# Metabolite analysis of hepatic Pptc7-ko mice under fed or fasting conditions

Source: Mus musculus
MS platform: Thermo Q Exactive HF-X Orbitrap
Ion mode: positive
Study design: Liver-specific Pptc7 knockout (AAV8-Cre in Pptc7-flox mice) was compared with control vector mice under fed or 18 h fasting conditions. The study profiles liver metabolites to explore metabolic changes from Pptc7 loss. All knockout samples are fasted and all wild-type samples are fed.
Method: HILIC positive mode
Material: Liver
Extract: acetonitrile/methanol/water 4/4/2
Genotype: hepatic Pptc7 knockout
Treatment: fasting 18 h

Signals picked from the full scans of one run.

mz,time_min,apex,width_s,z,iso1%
139.050,2.22,3.2e5,21,-,-
528.271,2.23,2.9e5,24,-,-
191.154,2.23,2.8e5,31,-,-
477.304,2.24,2.3e6,11,1,19
683.312,2.24,8.8e5,28,-,-
812.547,2.24,7.1e5,37,1,47
267.817,2.24,5.4e5,4,-,-
399.308,2.24,2.5e5,14,-,-
701.409,2.26,1.3e6,17,-,-
723.485,2.26,7.3e5,16,1,46
726.463,2.26,6.2e5,17,-,-
444.383,2.26,5.1e5,11,-,-
453.167,2.26,1.4e6,30,1,27
79.990,2.26,1.4e6,10,-,-
86.097,2.26,1.2e6,11,-,-
721.507,2.28,1.4e6,47,-,-
438.197,2.28,6.1e5,21,1,20
111.520,2.28,4.1e5,11,-,-
121.072,2.28,3.9e5,11,-,-
727.466,2.28,2.9e5,9,1,28
522.597,2.30,4.8e5,12,1,47
437.193,2.32,2.1e6,22,-,-
494.566,2.32,8.3e5,11,1,35
722.510,2.32,7.9e5,24,-,-
374.363,2.33,3.7e5,13,-,-
466.535,2.35,4.1e5,11,-,-
104.107,2.36,1.0e6,14,-,-
473.265,2.37,3.8e5,47,-,-
272.295,2.39,4.3e5,36,-,-
304.285,2.40,6.7e5,20,1,19
144.066,2.41,8.4e5,20,-,-
139.042,2.41,8.4e5,20,-,-
74.097,2.43,8.5e5,38,-,-
161.092,2.45,2.0e6,13,1,7
79.990,2.45,1.7e6,7,-,-
138.128,2.45,1.3e6,28,-,-
130.159,2.45,1.1e6,12,-,-
81.045,2.45,1.5e6,4,-,-
783.395,2.45,3.6e5,15,1,54
431.372,2.45,3.1e5,11,-,-
682.308,2.46,2.5e6,26,-,-
269.101,2.46,2.3e6,23,-,-
244.263,2.46,1.4e6,133,-,-
290.269,2.46,1.4e6,24,-,-
560.263,2.46,1.2e6,20,1,30
805.378,2.46,1.2e6,11,1,40
267.817,2.46,8.5e5,6,-,-
346.331,2.46,7.6e5,54,-,-
781.380,2.46,7.2e5,11,1,39
539.284,2.46,6.6e5,18,-,-
365.178,2.46,5.4e5,12,-,-
803.362,2.46,4.7e5,12,1,49
309.131,2.46,4.0e5,21,-,-
576.237,2.46,3.7e5,20,-,-
645.241,2.46,3.4e5,10,1,29
684.314,2.46,3.1e5,25,-,-
84.045,2.46,2.7e5,15,-,-
266.088,2.47,5.1e5,31,-,-
104.993,2.50,2.6e6,6,-,-
107.967,2.50,1.5e6,6,-,-
268.389,2.50,7.1e5,9,-,-
269.182,2.50,3.6e5,5,-,-
267.033,2.50,3.3e5,6,-,-
123.055,2.52,1.5e6,8,-,-
271.112,2.52,2.5e5,21,-,-
341.222,2.54,2.8e5,9,-,-
81.045,2.55,1.4e6,3,-,-
98.072,2.55,8.6e5,3,-,-
332.316,2.55,2.9e5,26,-,-
936.721,2.55,2.9e5,10,1,65
107.967,2.58,1.4e6,21,-,-
274.568,2.59,2.7e5,7,-,-
460.270,2.62,4.4e5,29,-,-
208.064,2.62,4.1e5,18,-,-
104.993,2.64,2.8e6,5,-,-
123.056,2.65,2.0e6,28,-,-
708.512,2.65,1.0e6,39,1,48
446.254,2.65,3.1e5,37,-,-
356.352,2.66,1.7e6,11,1,28
81.045,2.68,1.1e6,3,-,-
98.072,2.68,7.3e5,3,-,-
104.107,2.69,1.1e6,42,-,-
113.071,2.69,5.9e5,17,-,-
148.982,2.70,2.8e5,19,-,-
293.191,2.73,3.6e5,20,2,40
268.181,2.74,9.2e5,9,1,19
550.266,2.74,4.3e5,29,1,32
585.375,2.74,3.4e5,18,1,38
358.368,2.75,1.1e6,9,1,30
694.496,2.75,7.0e5,40,-,-
106.066,2.78,2.5e5,27,-,-
120.081,2.79,3.1e5,32,-,-
695.499,2.80,3.2e5,39,-,-
826.573,2.81,1.3e6,28,1,29
559.251,2.81,4.3e5,36,-,-
189.073,2.81,2.9e5,16,-,-
497.276,2.83,8.2e5,31,-,-
98.072,2.83,6.4e5,4,-,-
532.313,2.84,9.3e5,33,-,-
130.065,2.85,3.6e5,35,-,-
132.081,2.86,1.1e6,16,-,-
161.092,2.87,4.2e5,15,-,-
272.185,2.87,3.2e5,85,-,-
531.310,2.88,3.1e6,31,-,-
496.273,2.88,3.0e6,31,-,-
128.107,2.88,1.7e6,20,-,-
515.287,2.88,1.3e6,33,-,-
478.262,2.88,6.5e5,33,-,-
574.221,2.89,3.9e5,29,-,-
750.521,2.92,2.5e5,43,-,-
107.967,2.94,1.2e6,4,-,-
406.203,2.94,5.9e5,9,1,29
825.569,2.96,1.9e6,28,-,-
552.239,2.96,5.2e5,34,-,-
485.504,2.96,4.8e5,10,1,31
643.225,2.96,2.7e5,31,-,-
558.247,2.97,1.6e6,34,-,-
650.322,2.97,1.5e6,18,1,39
672.304,2.97,3.0e5,16,-,-
326.378,2.97,2.6e5,7,-,-
326.305,2.97,2.5e5,14,-,-
892.694,3.02,3.0e5,48,-,-
104.993,3.04,3.1e6,18,-,-
107.967,3.04,1.3e6,5,-,-
79.990,3.05,1.7e6,39,-,-
138.128,3.05,1.5e6,33,-,-
129.102,3.05,2.7e5,7,-,-
123.056,3.06,1.7e6,6,-,-
213.121,3.07,1.8e6,17,1,8
173.067,3.07,6.1e5,17,-,-
242.284,3.07,5.7e5,10,1,21
258.109,3.07,4.2e5,13,-,-
316.181,3.07,3.5e5,8,-,-
214.253,3.07,3.1e5,24,-,-
81.045,3.08,1.2e6,3,-,-
98.072,3.08,7.4e5,3,-,-
875.567,3.09,2.9e5,15,-,-
112.051,3.10,6.3e5,24,-,-
137.439,3.10,3.0e5,9,-,-
136.654,3.10,2.8e5,10,-,-
107.967,3.11,1.4e6,5,-,-
160.025,3.11,3.1e5,24,-,-
178.072,3.14,2.6e6,24,1,9
104.993,3.14,2.6e6,2,-,-
200.054,3.14,2.3e6,23,-,-
276.280,3.14,2.0e6,12,-,-
799.490,3.14,1.6e6,23,1,54
273.084,3.14,1.3e6,14,-,-
821.474,3.14,7.4e5,22,-,-
346.331,3.14,6.7e5,13,1,25
874.564,3.14,5.1e5,12,-,-
274.568,3.14,3.2e5,15,-,-
814.535,3.14,2.5e5,27,-,-
138.043,3.15,2.3e6,24,-,-
652.338,3.15,1.2e6,14,1,39
273.977,3.15,3.8e5,8,-,-
107.967,3.17,1.5e6,2,-,-
115.070,3.17,9.7e5,6,-,-
295.066,3.17,6.2e5,12,-,-
177.000,3.17,2.8e5,20,-,-
822.478,3.18,4.4e5,13,-,-
181.010,3.18,4.3e5,7,-,-
81.045,3.19,1.5e6,6,-,-
123.941,3.19,1.3e6,26,-,-
139.050,3.19,3.5e5,25,-,-
217.082,3.19,3.4e5,22,-,-
112.087,3.20,9.2e5,29,-,-
214.141,3.20,8.1e5,21,-,-
936.720,3.20,5.7e5,11,1,73
214.216,3.20,3.9e5,13,-,-
272.258,3.21,8.2e5,18,-,-
446.399,3.21,3.3e5,16,1,38
250.105,3.23,1.2e6,10,-,-
829.555,3.23,9.3e5,63,-,-
174.149,3.24,1.2e6,19,1,10
98.072,3.24,1.0e6,5,-,-
71.061,3.24,6.9e5,87,-,-
113.071,3.24,6.6e5,6,-,-
138.128,3.25,1.4e6,8,-,-
332.316,3.25,4.8e5,11,-,-
256.263,3.26,2.8e5,22,-,-
114.092,3.28,4.4e5,22,-,-
260.258,3.30,4.0e5,12,-,-
804.332,3.30,3.6e5,13,1,45
114.092,3.33,5.0e5,4,-,-
234.077,3.33,3.1e5,164,-,-
86.097,3.36,1.2e6,4,-,-
79.990,3.36,1.2e6,3,-,-
81.045,3.40,9.7e5,3,-,-
345.221,3.40,2.7e5,79,-,-
130.086,3.41,2.1e6,17,-,-
79.990,3.41,1.6e6,7,-,-
138.128,3.41,1.6e6,5,-,-
123.941,3.41,1.2e6,8,-,-
333.334,3.41,4.6e5,11,-,-
244.227,3.43,2.9e5,12,-,-
98.072,3.47,5.2e5,2,-,-
155.093,3.49,3.6e5,20,-,-
227.125,3.51,2.3e6,18,1,9
177.075,3.51,3.1e5,24,-,-
